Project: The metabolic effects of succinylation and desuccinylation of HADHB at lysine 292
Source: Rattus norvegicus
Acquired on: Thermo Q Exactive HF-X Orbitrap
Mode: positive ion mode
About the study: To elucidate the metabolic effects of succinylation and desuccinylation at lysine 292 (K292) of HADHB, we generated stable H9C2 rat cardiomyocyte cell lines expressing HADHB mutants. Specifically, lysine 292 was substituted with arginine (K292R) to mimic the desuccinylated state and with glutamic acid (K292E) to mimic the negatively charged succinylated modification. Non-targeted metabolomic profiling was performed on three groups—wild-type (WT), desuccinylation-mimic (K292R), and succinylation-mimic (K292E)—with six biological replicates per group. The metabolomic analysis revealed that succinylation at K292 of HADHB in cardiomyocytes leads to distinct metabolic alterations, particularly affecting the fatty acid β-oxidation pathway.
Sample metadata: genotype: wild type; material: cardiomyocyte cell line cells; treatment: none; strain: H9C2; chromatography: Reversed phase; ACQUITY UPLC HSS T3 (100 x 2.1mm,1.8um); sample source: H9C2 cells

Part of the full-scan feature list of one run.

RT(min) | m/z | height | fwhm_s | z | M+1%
2.70 | 426.0993 | 9.5e5 | 5 | - | -
2.70 | 206.0404 | 9.1e5 | 21 | - | -
2.70 | 225.1100 | 8.9e5 | 12 | - | -
2.70 | 201.1103 | 8.1e5 | 14 | - | -
2.70 | 149.0161 | 7.5e5 | 8 | - | -
2.71 | 246.1704 | 8.8e6 | 10 | 1 | 14
2.71 | 297.0834 | 8.8e6 | 5 | - | -
2.71 | 318.2014 | 4.4e6 | 6 | - | -
2.71 | 331.6977 | 3.2e6 | 5 | 2 | 35
2.71 | 332.2177 | 2.6e6 | 9 | - | -
2.71 | 153.1386 | 2.4e6 | 5 | - | -
2.71 | 218.1391 | 2.0e6 | 7 | - | -
2.71 | 130.1227 | 1.6e6 | 5 | - | -
2.71 | 497.2628 | 1.2e6 | 4 | - | -
2.71 | 251.0472 | 1.2e6 | 11 | - | -
2.71 | 290.1509 | 1.1e6 | 3 | - | -
2.71 | 213.9826 | 1.1e6 | 29 | - | -
2.72 | 218.0848 | 6.1e6 | 8 | - | -
2.72 | 590.2292 | 4.4e6 | 6 | 1 | 37
2.72 | 284.4426 | 3.8e6 | 20 | - | -
2.72 | 208.6185 | 3.2e6 | 7 | - | -
2.72 | 461.2367 | 2.4e6 | 4 | 2 | 59
2.72 | 301.1195 | 2.0e6 | 5 | - | -
2.72 | 279.1384 | 2.0e6 | 6 | - | -
2.72 | 227.9551 | 1.6e6 | 8 | - | -
2.72 | 501.1843 | 1.3e6 | 3 | - | -
2.72 | 340.4649 | 1.2e6 | 9 | - | -
2.72 | 457.5105 | 1.1e6 | 8 | - | -
2.72 | 520.1403 | 7.6e5 | 19 | - | -
2.72 | 125.0600 | 7.6e5 | 5 | - | -
2.74 | 456.2362 | 3.0e6 | 5 | 3 | 81
2.74 | 221.1224 | 2.8e6 | 5 | - | -
2.74 | 623.3155 | 2.5e6 | 5 | 2 | 44
2.74 | 302.2075 | 2.5e6 | 15 | - | -
2.74 | 461.4868 | 2.1e6 | 5 | - | -
2.74 | 149.0745 | 1.8e6 | 6 | - | -
2.74 | 365.8539 | 1.6e6 | 3 | - | -
2.74 | 297.1260 | 1.5e6 | 5 | - | -
2.74 | 261.1262 | 1.4e6 | 7 | - | -
2.74 | 400.5191 | 1.3e6 | 3 | - | -
